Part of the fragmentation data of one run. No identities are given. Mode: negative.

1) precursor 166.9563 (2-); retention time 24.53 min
78.007=0.42|78.018=0.96|78.028=0.86|78.034=0.72|78.042=0.66|78.048=0.36|78.055=0.30|109.848=0.46|121.895=0.87|121.916=0.87|121.927=0.73|121.943=1.00|121.967=0.34|128.130=0.37

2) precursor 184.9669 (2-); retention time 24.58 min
78.007=0.41|78.014=0.79|78.020=0.37|78.028=0.75|78.033=0.70|78.039=0.77|78.044=0.36|78.051=0.41|110.780=0.35|121.898=1.00|121.914=0.73|121.924=0.38|121.934=0.96|121.954=0.47

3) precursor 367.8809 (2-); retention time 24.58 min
56.995=0.29|78.016=0.34|78.034=0.17|78.040=0.24|121.895=0.35|121.933=0.17|121.943=0.25|188.939=1.00|206.949=0.19|211.455=0.23|294.903=0.43|334.896=0.36|347.885=0.19|400.868=0.45

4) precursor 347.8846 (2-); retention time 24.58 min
56.995=0.29|78.020=0.35|78.030=0.38|78.043=0.28|121.897=0.37|121.917=0.35|121.928=0.17|121.942=0.36|188.939=1.00|206.949=0.19|294.904=0.62|347.885=0.15|400.867=0.55|487.641=0.17

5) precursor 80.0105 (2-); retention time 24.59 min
51.363=0.17|77.932=0.19|77.984=0.20|77.994=0.23|78.004=0.43|78.013=0.57|78.018=0.50|78.022=0.33|78.028=1.00|78.035=0.26|78.040=0.83|78.052=0.35|95.256=0.37|98.590=0.23

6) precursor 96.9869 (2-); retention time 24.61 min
56.995=1.00|78.003=0.09|78.012=0.18|78.018=0.14|78.028=0.22|78.034=0.12|78.040=0.16|78.047=0.12|78.059=0.08|78.958=0.21|78.966=0.13|93.752=0.06|110.654=0.08|110.662=0.10

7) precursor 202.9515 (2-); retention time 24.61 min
56.995=0.17|78.015=0.21|78.024=0.12|78.037=0.19|78.049=0.10|121.888=0.11|121.899=0.12|121.918=0.24|121.943=0.12|122.966=0.18|162.959=1.00|188.939=0.49|206.950=0.11|211.943=0.10

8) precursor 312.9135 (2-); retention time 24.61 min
78.003=0.32|78.014=0.64|78.026=0.64|78.035=0.51|78.044=0.44|78.049=0.33|121.887=0.39|121.898=0.42|121.910=0.44|121.927=0.68|121.939=0.66|188.938=0.45|210.081=1.00|294.903=0.36

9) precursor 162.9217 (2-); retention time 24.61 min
56.995=0.96|59.984=0.07|60.992=0.07|78.016=0.06|78.027=0.05|78.037=0.04|121.889=0.04|121.913=0.05|121.930=0.04|121.942=0.04|122.967=1.00|140.977=0.26|166.957=0.19|184.968=0.06

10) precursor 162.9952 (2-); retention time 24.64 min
56.995=0.88|59.984=0.06|60.992=0.07|78.016=0.07|78.026=0.06|78.039=0.08|110.967=0.03|121.899=0.07|121.918=0.10|121.935=0.04|122.967=1.00|140.977=0.19|166.956=0.19|184.967=0.06

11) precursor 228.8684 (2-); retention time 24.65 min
56.995=0.12|59.984=0.09|78.017=0.01|78.039=0.01|121.896=0.01|121.923=0.01|121.942=0.01|162.959=0.06|188.939=1.00|206.950=0.21

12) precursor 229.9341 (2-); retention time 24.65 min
56.995=0.14|78.016=0.09|78.030=0.10|78.041=0.11|78.052=0.06|121.902=0.09|121.919=0.14|121.932=0.06|121.943=0.11|188.938=0.12|189.942=1.00|207.953=0.22|213.546=0.06|229.936=0.08

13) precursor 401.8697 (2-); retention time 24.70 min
56.995=0.36|59.984=0.10|78.012=0.08|78.027=0.10|78.039=0.09|121.898=0.08|121.915=0.18|121.940=0.11|188.939=0.17|189.942=0.09|294.903=0.20|295.907=0.34|313.920=0.10|401.871=1.00

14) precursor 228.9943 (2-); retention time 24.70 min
56.995=0.14|59.984=0.10|78.016=0.02|78.026=0.02|78.039=0.02|121.891=0.02|121.910=0.02|121.922=0.01|121.927=0.02|121.936=0.02|162.959=0.05|188.939=1.00|206.950=0.21|211.899=0.01

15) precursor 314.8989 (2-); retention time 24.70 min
56.995=0.30|78.014=0.18|78.027=0.21|78.041=0.12|78.050=0.11|121.892=0.16|121.916=0.28|121.945=0.14|188.939=1.00|206.949=0.14|209.610=0.29|228.932=0.34|294.903=0.20|400.868=0.57

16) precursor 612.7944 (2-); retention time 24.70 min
56.995=0.21|59.984=0.05|78.031=0.05|78.045=0.06|121.899=0.08|121.922=0.08|121.933=0.06|162.958=0.07|188.939=1.00|206.950=0.19|209.864=0.06|400.868=0.52|506.833=0.27|612.797=0.41

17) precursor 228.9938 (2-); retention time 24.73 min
56.995=0.13|59.984=0.09|78.017=0.02|78.030=0.02|78.041=0.02|121.895=0.02|121.921=0.03|121.941=0.02|162.959=0.06|188.939=1.00|188.987=0.02|206.950=0.20|213.588=0.01

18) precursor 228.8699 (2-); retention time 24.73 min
56.995=0.12|59.984=0.09|78.014=0.01|121.890=0.01|121.917=0.01|121.939=0.01|162.959=0.06|188.886=0.02|188.939=1.00|206.950=0.20

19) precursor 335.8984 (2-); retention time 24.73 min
56.995=0.34|78.013=0.11|78.032=0.11|78.037=0.17|121.890=0.12|121.911=0.14|121.922=0.11|121.928=0.13|121.939=0.18|188.939=0.15|189.942=0.27|295.907=0.99|313.918=0.28|335.900=1.00

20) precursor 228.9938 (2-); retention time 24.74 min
56.995=0.15|59.984=0.10|121.917=0.01|162.959=0.05|188.885=0.02|188.939=1.00|206.950=0.20

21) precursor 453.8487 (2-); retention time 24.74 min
56.995=0.27|78.013=0.21|78.025=0.21|78.039=0.26|121.897=0.28|121.920=0.32|121.937=0.31|188.939=1.00|206.950=0.17|210.420=0.20|294.903=0.21|400.869=0.91|453.850=0.94|487.693=0.15

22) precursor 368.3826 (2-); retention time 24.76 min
56.995=0.36|78.014=0.48|78.031=0.42|78.036=0.38|121.893=0.55|121.912=0.65|121.927=0.35|121.937=0.55|188.939=1.00|211.455=0.37|294.902=0.37|334.896=0.42|400.868=0.36|401.871=0.47

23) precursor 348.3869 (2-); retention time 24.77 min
56.995=0.25|78.011=0.29|78.023=0.28|78.037=0.41|121.887=0.28|121.898=0.19|121.910=0.39|121.937=0.45|188.939=1.00|209.820=0.57|294.904=0.53|295.907=0.20|400.870=0.39|401.870=0.53

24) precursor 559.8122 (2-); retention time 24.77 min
56.995=0.18|78.016=0.29|78.026=0.20|78.039=0.28|121.890=0.25|121.910=0.16|121.921=0.20|121.935=0.28|188.939=1.00|206.949=0.15|210.539=0.30|294.904=0.14|400.867=0.31|559.816=0.29

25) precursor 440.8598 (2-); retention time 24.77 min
56.995=0.28|59.984=0.05|78.026=0.03|78.037=0.03|121.896=0.04|121.922=0.03|121.943=0.03|162.959=0.03|188.939=0.38|206.950=0.07|294.904=0.17|312.915=0.03|400.868=1.00|440.861=0.42

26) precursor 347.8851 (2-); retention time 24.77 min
56.995=0.23|59.984=0.13|78.015=0.10|78.027=0.09|78.041=0.08|121.899=0.07|121.920=0.09|121.936=0.08|188.939=1.00|206.950=0.17|294.904=0.69|312.915=0.16|347.886=0.17|400.868=0.54

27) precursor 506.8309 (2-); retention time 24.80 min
56.995=0.34|59.984=0.08|78.017=0.06|78.026=0.04|78.039=0.07|121.892=0.06|121.921=0.06|162.959=0.05|188.939=0.61|206.949=0.12|210.458=0.05|294.903=0.13|400.868=1.00|506.832=0.70

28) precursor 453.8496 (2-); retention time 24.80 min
56.995=0.22|59.984=0.13|78.025=0.12|78.040=0.16|121.898=0.19|121.922=0.16|121.940=0.19|188.939=1.00|206.950=0.15|210.892=0.19|294.903=0.26|400.868=0.74|453.850=0.65|487.659=0.14

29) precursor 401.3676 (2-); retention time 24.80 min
56.995=0.96|78.015=0.69|78.024=0.42|78.037=0.72|121.888=0.38|121.899=0.41|121.919=0.66|121.933=0.40|188.938=1.00|189.942=0.34|211.238=0.55|294.903=0.78|295.908=0.76|401.372=0.67

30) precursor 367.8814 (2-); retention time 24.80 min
56.995=0.28|59.984=0.12|78.039=0.09|121.890=0.08|121.914=0.10|188.939=1.00|206.950=0.22|228.931=0.13|294.904=0.58|312.915=0.11|334.896=0.46|347.886=0.23|367.882=0.20|400.868=0.62

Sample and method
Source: Mus musculus
Acquired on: Thermo Q Exactive HF hybrid Orbitrap
Material: cultured cells
Treatment: vehicle (control)
Sample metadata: chromatography: HILIC; SeQuant ZIC- pHILIC (150 x 2.1mm, 5um); vehicle: Vehicle
Project: Targeting Pancreatic Cancer Metabolic Dependencies through Glutamine Antagonism.
Repository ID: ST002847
